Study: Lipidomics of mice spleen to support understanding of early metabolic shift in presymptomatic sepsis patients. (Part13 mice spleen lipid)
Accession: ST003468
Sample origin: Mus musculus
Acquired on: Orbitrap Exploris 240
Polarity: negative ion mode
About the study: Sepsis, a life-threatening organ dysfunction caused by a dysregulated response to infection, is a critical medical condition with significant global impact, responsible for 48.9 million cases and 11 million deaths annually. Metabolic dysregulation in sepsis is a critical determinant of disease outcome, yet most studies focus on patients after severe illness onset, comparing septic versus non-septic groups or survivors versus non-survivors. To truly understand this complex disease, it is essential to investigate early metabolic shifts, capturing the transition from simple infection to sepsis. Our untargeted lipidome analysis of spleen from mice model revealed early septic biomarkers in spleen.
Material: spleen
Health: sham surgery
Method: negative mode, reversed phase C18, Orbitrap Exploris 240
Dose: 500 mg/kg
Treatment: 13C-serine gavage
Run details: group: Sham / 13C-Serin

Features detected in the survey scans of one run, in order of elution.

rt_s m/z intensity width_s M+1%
804 1162.052 8.0e5 5 85
804 1180.205 5.3e5 12 71
804 1213.156 3.5e5 27 77
804 1170.083 3.4e5 5 -
804 836.533 2.9e5 5 -
804 1242.075 1.8e5 10 82
804 1115.055 1.7e5 3 -
804 1011.133 1.7e5 3 -
804 372.901 1.7e5 20 -
804 231.932 1.6e5 13 -
804 860.598 1.4e5 5 -
804 1161.137 1.3e5 7 -
804 1100.200 1.1e5 5 -
805 1160.054 6.4e5 5 84
805 953.124 4.7e5 4 59
805 914.551 4.7e5 4 52
805 1171.084 4.7e5 4 69
805 843.658 3.7e5 5 60
805 1084.149 3.2e5 4 -
805 908.532 3.2e5 4 -
805 828.590 3.1e5 5 75
805 1152.024 3.0e5 5 90
805 1150.025 2.4e5 5 -
805 976.519 2.1e5 4 -
805 1239.166 2.1e5 12 -
805 1117.057 2.0e5 5 -
805 421.226 1.6e5 16 -
805 257.819 1.2e5 13 -
805 1140.075 1.1e5 5 -
805 745.138 2.1e5 3 -
805 870.562 2.0e5 4 -
805 1224.181 2.0e5 7 -
805 1242.168 1.8e5 7 -
805 808.587 1.6e5 4 -
805 229.920 1.6e5 14 -
805 227.491 1.2e5 5 -
806 1019.221 7.2e5 4 101
806 744.140 2.0e5 3 -
806 494.106 1.6e5 13 -
807 995.259 5.9e5 3 98
